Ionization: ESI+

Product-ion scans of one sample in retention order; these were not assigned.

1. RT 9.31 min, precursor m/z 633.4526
strong (>30%): 99.080 108.085 115.076 117.092 137.105 157.118 166.127 175.133 195.148 195.804 215.153 233.176 234.831 273.188 447.292 621.417 629.756
medium (5-30%): 81.032

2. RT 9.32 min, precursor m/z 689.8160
strong (>30%): 81.032 99.079 117.089 157.113 175.132 233.174 686.792 687.124
medium (5-30%): 101.094 115.074 137.106 166.127 409.266 460.289 489.317 503.318 619.405 687.452

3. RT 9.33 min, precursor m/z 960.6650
strong (>30%): 960.663
weak (<5%): 99.083 115.077 117.090 175.134 233.169 313.199 447.304 505.341 563.370 603.410 737.519 853.581 912.624 956.670 958.179 958.571 958.692

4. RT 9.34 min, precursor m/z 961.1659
strong (>30%): 961.168
medium (5-30%): 958.186 958.695 959.657
weak (<5%): 117.088 175.132 197.149 233.181 389.247 505.331 563.375 621.420 679.460 737.506 795.542 880.612 957.202 959.186

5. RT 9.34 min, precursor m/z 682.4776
strong (>30%): 81.030 99.080 108.087 115.077 117.091 137.105 175.131 186.124 215.144 233.166 235.162 244.163 419.261 505.334 563.372 678.791 679.461 680.464

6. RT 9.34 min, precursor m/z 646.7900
strong (>30%): 81.031 99.079 108.084 117.094 137.105 157.122 175.133 186.122 215.148 233.173 244.163 247.830 267.179 447.290 505.333 563.375 621.425 643.764

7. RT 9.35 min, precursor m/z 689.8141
strong (>30%): 99.080 108.087 115.076 117.090 175.133 233.171 243.159 282.190 371.235 409.262 424.269 431.279 453.296 621.422 686.792 687.124 687.457 687.784

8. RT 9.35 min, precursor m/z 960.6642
strong (>30%): 960.664
medium (5-30%): 958.192 958.682
weak (<5%): 117.090 137.106 159.136 175.134 233.180 331.228 389.248 505.335 679.456 737.498 795.540 796.548 853.584 880.593 911.632

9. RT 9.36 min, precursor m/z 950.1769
strong (>30%): 115.073 117.092 157.119 175.135 215.145 244.163 273.187 302.209 331.228 389.254 505.333 621.421 679.464 737.500 795.543 853.590 946.141 946.647

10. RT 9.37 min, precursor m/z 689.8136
strong (>30%): 99.081 101.095 108.087 117.092 175.132 186.123 233.174 518.341 686.788 687.121 687.458
medium (5-30%): 115.074 137.106 257.835 277.181 291.218 395.253 438.291

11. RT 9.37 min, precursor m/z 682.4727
strong (>30%): 682.464
medium (5-30%): 87.045 99.082 108.085 115.075 117.090 157.121 166.124 175.133 186.122 233.176 273.191 389.250 419.263 447.294 505.334 563.384 621.421

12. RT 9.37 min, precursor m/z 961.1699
strong (>30%): 961.166
medium (5-30%): 959.657
weak (<5%): 117.089 175.135 233.179 273.187 389.254 505.331 680.460 737.498 795.545 853.583 910.607 911.621 957.699 958.187 958.696 959.190

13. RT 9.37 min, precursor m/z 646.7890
strong (>30%): 99.080 108.085 115.075 117.091 137.105 166.126 175.134 215.149 233.177 247.831 267.176 325.217 389.252 447.293 467.306 505.331 563.375 621.420

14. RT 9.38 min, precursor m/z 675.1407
strong (>30%): 108.086 117.092 166.129 175.132 233.175 244.171 389.248 447.293 505.341 672.118 672.442 672.785 673.116
medium (5-30%): 87.045 195.153 248.163 438.290 621.431

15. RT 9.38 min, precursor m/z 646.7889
strong (>30%): 99.081 101.097 108.084 117.089 157.120 175.131 186.125 195.803 215.144 233.175 247.828 267.180 286.857 291.213 302.217 447.297 505.333 621.420

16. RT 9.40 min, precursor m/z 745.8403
strong (>30%): 745.837
medium (5-30%): 117.093 741.831 742.175 743.851 744.196
weak (<5%): 115.077 133.085 175.129 233.177 257.182 438.290 487.327 563.372 709.461 726.170 742.528 743.127

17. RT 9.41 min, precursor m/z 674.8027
strong (>30%): 99.081 108.086 115.074 117.089 157.124 175.132 233.174 243.160 281.847 305.871 431.278 563.378 672.114 672.450 672.786 673.115
medium (5-30%): 101.096 291.211

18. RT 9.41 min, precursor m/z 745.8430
strong (>30%): 745.837
medium (5-30%): 81.029 115.073 117.090 157.120 741.828 742.518
weak (<5%): 87.045 166.136 175.135 233.179 419.280 561.360 696.799 697.141 742.180 743.822 743.861

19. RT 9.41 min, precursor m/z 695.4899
strong (>30%): 99.078 101.095 115.075 117.091 137.108 157.125 175.133 186.123 215.147 255.153 267.176 505.333 679.464 691.797 692.136 692.469 692.797 695.489

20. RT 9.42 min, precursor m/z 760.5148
strong (>30%): 760.513
medium (5-30%): 758.541 758.859
weak (<5%): 103.077 108.086 115.072 157.121 175.129 233.176 247.159 291.210 389.247 409.764 505.329 598.387 702.138 702.460 756.520

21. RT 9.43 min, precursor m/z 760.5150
strong (>30%): 760.513
medium (5-30%): 99.083 117.092 758.532 758.870
weak (<5%): 157.122 291.214 389.259 439.275 467.309 475.793 477.305 496.323 634.414 701.476 730.869 756.507 757.536

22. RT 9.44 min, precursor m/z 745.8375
strong (>30%): 745.837
medium (5-30%): 99.078 117.092 175.135 744.180
weak (<5%): 115.075 195.148 233.174 235.157 267.177 299.220 331.207 619.387 692.120 741.841 742.164 743.523 743.847

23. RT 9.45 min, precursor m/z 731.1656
strong (>30%): 731.164
medium (5-30%): 108.085 117.089 727.486 729.509
weak (<5%): 87.045 99.081 101.096 115.074 133.086 157.123 159.131 175.132 233.177 302.206 682.468 727.161 729.177

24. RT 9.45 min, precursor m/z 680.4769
strong (>30%): 108.086 115.075 117.092 157.119 166.128 175.130 215.146 233.176 243.158 247.829 389.253 505.336 563.380 677.458 677.790 678.696
medium (5-30%): 99.082 619.402

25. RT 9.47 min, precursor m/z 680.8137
strong (>30%): 87.044 99.081 108.085 115.076 117.091 157.123 175.132 235.159 244.168 247.828 281.850 305.871 375.235 505.338 563.381 621.414 677.454 677.800

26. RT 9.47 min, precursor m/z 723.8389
strong (>30%): 87.045 117.091 175.132 447.295 667.130 667.458 667.786 668.123 720.817 721.148 721.483
medium (5-30%): 99.079 257.829 305.871 445.275 453.294 525.353 722.153

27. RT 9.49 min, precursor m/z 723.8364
strong (>30%): 87.043 117.091 157.123 159.137 233.176 252.161 446.287 447.284 475.305 504.327 511.329 667.449 667.791 668.125 720.823 721.143 721.481 721.812

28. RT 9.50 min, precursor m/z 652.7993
strong (>30%): 101.097 108.086 117.092 137.107 166.129 175.134 186.126 215.149 233.178 273.185 563.378 621.418 648.780 649.110 649.444
medium (5-30%): 99.079 195.809 561.362

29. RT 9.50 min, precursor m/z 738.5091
strong (>30%): 117.089 682.134 682.462 682.792 735.494 735.821
medium (5-30%): 101.093 186.125 233.175 247.827 267.836 273.192 325.881 380.251 389.259 433.288 482.320 736.484

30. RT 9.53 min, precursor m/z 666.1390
strong (>30%): 81.030 99.081 108.085 117.090 175.135 233.175 273.186 325.216 389.249 447.292 467.305 505.331 554.870 563.376 621.424 663.111 663.449 663.776

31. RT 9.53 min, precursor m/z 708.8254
strong (>30%): 99.082 101.096 117.089 157.126 175.133 233.178 247.830 380.245 389.253 453.292 467.321 489.325 706.140 706.476
medium (5-30%): 286.856 291.216 503.307 706.800

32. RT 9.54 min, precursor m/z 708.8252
strong (>30%): 87.046 99.080 115.077 117.091 157.126 175.134 233.176 301.205 366.232 375.229 447.296 540.853 706.129 706.473 706.803 707.134
medium (5-30%): 481.319 489.325

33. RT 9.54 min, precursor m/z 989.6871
strong (>30%): 989.684
medium (5-30%): 987.209
weak (<5%): 159.137 175.132 313.196 349.263 360.247 389.249 429.283 447.294 505.337 679.464 732.184 737.511 909.617 986.688 987.707 988.097

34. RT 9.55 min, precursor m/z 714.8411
strong (>30%): 108.087 215.146 711.483 711.820 712.147 712.491
medium (5-30%): 81.031 87.044 115.074 117.089 137.109 305.869 467.809 503.320 593.383 667.442 711.419 714.835

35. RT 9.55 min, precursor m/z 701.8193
strong (>30%): 701.811
medium (5-30%): 99.079 108.087 115.072 117.090 137.107 157.122 166.127 175.132 186.124 215.146 233.175 447.295 505.334 698.143 700.150
weak (<5%): 302.207 389.249

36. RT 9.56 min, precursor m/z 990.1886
strong (>30%): 990.186
medium (5-30%): 987.205 988.672
weak (<5%): 233.165 389.251 445.291 505.323 563.377 621.413 679.452 680.467 795.540 796.563 853.595 987.704 988.201 988.248 988.333

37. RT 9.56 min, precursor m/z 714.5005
strong (>30%): 108.086 117.090 233.176 711.141 711.481 711.805 712.157 712.481 714.504
medium (5-30%): 99.081 101.094 157.121 215.147 273.190 438.279 563.372 621.415 710.812

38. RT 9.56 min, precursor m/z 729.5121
strong (>30%): 117.092 273.183 725.813 726.154 726.494 726.826
medium (5-30%): 99.081 157.123 206.140 233.173 387.237 417.270 497.339 603.402 621.436 679.471 725.475 729.514

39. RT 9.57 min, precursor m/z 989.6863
strong (>30%): 989.688
medium (5-30%): 987.195
weak (<5%): 115.076 291.221 313.212 445.273 447.298 513.340 621.420 679.465 736.492 737.502 795.545 855.628 864.611 979.176 987.696 987.770

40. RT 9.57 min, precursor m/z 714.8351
strong (>30%): 87.044 99.079 101.097 108.084 117.090 157.123 175.132 186.121 215.154 325.223 447.293 563.375 679.466 711.131 711.475 711.819 712.149 712.483

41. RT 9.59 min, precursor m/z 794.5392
strong (>30%): 794.536
medium (5-30%): 790.208
weak (<5%): 99.087 233.173 396.926 431.273 455.820 474.300 494.000 680.439 697.419 735.493 738.511 740.501 745.499 790.545 792.559 792.871

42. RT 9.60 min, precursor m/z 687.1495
strong (>30%): 81.031 108.087 175.130 195.802 215.148 563.386 667.448 667.790 668.125 683.140 683.468 683.801 685.437
medium (5-30%): 87.043 117.092 137.109 157.100 186.123

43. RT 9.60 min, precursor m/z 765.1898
strong (>30%): 765.185
medium (5-30%): 99.079 115.074 117.091 706.471 716.491 716.813 761.178 761.510 761.851 763.194 763.543
weak (<5%): 87.046 315.879 447.291 711.161 760.844 762.492

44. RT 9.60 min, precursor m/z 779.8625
strong (>30%): 779.861
medium (5-30%): 175.132 776.175 777.866 778.219
weak (<5%): 99.078 117.089 137.105 308.207 453.297 537.353 562.357 621.378 641.924 667.452 667.791 731.159 737.492

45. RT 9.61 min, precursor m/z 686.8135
strong (>30%): 117.091 682.798 683.130
medium (5-30%): 99.081 108.086 137.104 157.123 175.134 195.147 215.149 233.176 447.294 667.454 667.779 668.123 682.462 683.466 683.798

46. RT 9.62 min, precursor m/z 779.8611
strong (>30%): 779.859
medium (5-30%): 101.097 117.090 175.130 730.831 775.870 778.216
weak (<5%): 115.076 157.118 584.373 667.456 668.126 680.475 735.235 771.727 772.190 777.226 777.873

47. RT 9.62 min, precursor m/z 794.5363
strong (>30%): 794.531
medium (5-30%): 175.135 291.213 389.255 716.153 735.498 791.544 792.554 792.885
weak (<5%): 99.083 166.127 253.153 439.279 569.878 679.479 740.809 772.512 790.528

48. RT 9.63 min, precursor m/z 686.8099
strong (>30%): 117.089 667.461 683.132 683.466
medium (5-30%): 99.080 101.093 108.085 137.108 157.121 186.123 188.145 233.176 496.332 505.339 667.784 679.465 682.794 684.944

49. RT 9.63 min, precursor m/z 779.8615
strong (>30%): 779.861
medium (5-30%): 99.080 777.872 778.204
weak (<5%): 101.099 117.092 133.087 215.148 424.273 438.285 468.297 482.322 503.313 621.415 725.493 731.173 776.536 777.521

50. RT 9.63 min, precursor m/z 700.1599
strong (>30%): 87.047 99.080 108.085 117.088 175.133 186.125 447.290 448.302 505.333 621.428 679.467 696.809 696.958 697.157 697.464
medium (5-30%): 157.119 195.146 215.154

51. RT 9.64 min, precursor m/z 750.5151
strong (>30%): 750.512
medium (5-30%): 99.078 117.094 157.116 166.124 175.131 447.291 730.823 731.173 746.500 746.843 747.189 748.526 748.849
weak (<5%): 115.074 291.855 691.470 731.499

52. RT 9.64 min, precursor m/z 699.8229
strong (>30%): 99.082 115.077 117.091 157.122 175.134 233.173 262.840 447.293 496.336 505.332 525.358 621.416 679.464 680.464 696.804 697.152 697.488 698.010

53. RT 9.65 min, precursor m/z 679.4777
strong (>30%): 101.095 117.091 157.124 175.133 227.812 267.179 380.242 409.268 438.786 467.310 496.337 505.330 563.373 676.784 677.116 677.455 677.790
medium (5-30%): 186.124

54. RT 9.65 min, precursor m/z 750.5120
strong (>30%): 750.510
medium (5-30%): 99.081 108.086 117.091 215.146 746.503 746.836 748.531 748.860
weak (<5%): 157.120 166.125 175.131 208.136 233.178 235.158 371.245 746.164 748.177

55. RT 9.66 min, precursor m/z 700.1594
strong (>30%): 99.081 108.085 117.091 157.124 175.130 195.803 215.149 223.809 233.177 409.267 438.788 467.307 505.323 696.807 697.137 697.218 697.489 697.976

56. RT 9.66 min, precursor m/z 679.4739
strong (>30%): 81.031 117.091 387.232 409.266 437.279 438.282 445.278 496.837 505.328 676.783 677.121 677.451 677.795
medium (5-30%): 175.134 195.148 267.177 447.293 503.322

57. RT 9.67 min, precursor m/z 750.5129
strong (>30%): 750.510
medium (5-30%): 117.090 746.515 748.519 748.865
weak (<5%): 108.084 115.074 157.123 175.132 259.169 273.696 374.258 447.294 511.326 665.435 701.810 737.500 747.528

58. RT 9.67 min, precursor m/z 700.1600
strong (>30%): 99.081 108.085 157.121 175.131 233.176 267.178 282.191 351.228 460.295 491.318 496.332 563.374 679.463 696.808 697.147 697.210 697.488 700.159

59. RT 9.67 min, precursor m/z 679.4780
strong (>30%): 99.079 115.075 117.090 175.134 233.172 247.828 248.167 267.176 389.258 409.263 467.311 496.833 503.322 676.790 677.122 677.455 677.787
medium (5-30%): 438.787

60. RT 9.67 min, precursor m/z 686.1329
strong (>30%): 682.465 686.130
medium (5-30%): 99.083 108.084 115.077 117.091 175.131 215.149 389.250 447.291 505.339 563.370 621.418 667.787 679.468 682.794 683.135 683.466

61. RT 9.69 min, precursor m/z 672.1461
strong (>30%): 668.458 668.792
medium (5-30%): 101.098 108.087 115.073 117.092 137.105 157.121 175.130 215.150 273.178 389.251 447.296 563.384 621.417 668.120 669.122 669.943

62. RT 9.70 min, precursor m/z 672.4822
strong (>30%): 108.086 117.090 166.128 175.135 215.151 233.172 505.336 668.787 669.131
medium (5-30%): 81.031 87.046 99.081 157.121 244.164 447.293 487.334 670.448 670.941

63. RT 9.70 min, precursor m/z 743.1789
strong (>30%): 175.131 686.804 687.136 687.465 740.497
medium (5-30%): 81.032 99.081 313.203 389.251 467.305 679.467 686.119 686.463 687.798 740.824 741.009 741.192 741.501

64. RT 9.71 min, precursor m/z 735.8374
strong (>30%): 735.835
medium (5-30%): 99.081 117.090 166.126 175.133 732.169 733.846 734.187
weak (<5%): 115.076 195.807 313.195 431.282 677.462 686.799 687.134 716.147 716.837 731.833

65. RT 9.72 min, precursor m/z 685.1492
strong (>30%): 99.081 108.085 175.131 233.173 247.830 447.293 563.386 621.415 679.464 680.464 682.129 682.462 682.796 683.135 685.139
medium (5-30%): 286.861 302.206 505.340

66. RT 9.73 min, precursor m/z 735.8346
strong (>30%): 735.834
medium (5-30%): 175.133 731.823 733.847 734.175
weak (<5%): 87.045 115.076 117.089 137.102 195.152 215.158 244.166 273.183 335.212 389.254 447.293 680.461 716.488

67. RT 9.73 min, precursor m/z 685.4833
strong (>30%): 81.032 108.087 117.093 175.135 186.123 215.152 233.178 273.187 447.290 505.336 621.419 679.456 682.125 682.469 682.801 683.134 685.491
medium (5-30%): 389.247

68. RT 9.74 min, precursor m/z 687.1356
strong (>30%): 687.136
weak (<5%): 115.075 117.090 166.127 175.133 215.148 233.172 247.830 273.186 302.206 305.866 389.256 447.297 467.316 525.349 563.373 679.463 685.472

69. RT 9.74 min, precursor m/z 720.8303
strong (>30%): 717.154 717.489 720.822
medium (5-30%): 81.035 117.088 175.132 215.140 233.175 344.214 438.290 667.793 701.466 701.805 716.821 717.810 718.487 718.705 719.223

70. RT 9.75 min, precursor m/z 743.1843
strong (>30%): 686.796 687.143 687.470 687.807 740.829
medium (5-30%): 108.084 186.120 267.183 395.757 475.308 482.316 483.321 554.361 591.388 611.412 688.129 739.505 740.503

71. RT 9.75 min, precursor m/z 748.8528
strong (>30%): 115.075 744.833 745.169 745.499 745.829 746.173
medium (5-30%): 81.029 175.135 380.240 409.264 467.311 505.328 521.327 563.382 701.476 734.440 743.510 746.557

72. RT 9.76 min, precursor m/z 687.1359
strong (>30%): 687.137
weak (<5%): 81.032 99.081 117.090 175.131 186.125 215.149 247.829 248.165 267.176 447.292 496.333 505.337 525.352 621.421 679.463 685.150 685.456

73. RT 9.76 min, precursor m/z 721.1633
strong (>30%): 721.156
medium (5-30%): 87.044 99.081 166.124 175.131 233.183 251.815 273.182 389.249 505.337 667.460 686.467 687.128 702.149 717.147 717.477 718.474 719.508

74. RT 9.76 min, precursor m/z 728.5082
strong (>30%): 99.085 117.091 273.189 281.850 301.203 402.763 437.286 438.289 453.797 466.286 467.310 525.346 685.459 725.488 725.820 726.157 726.498 726.822
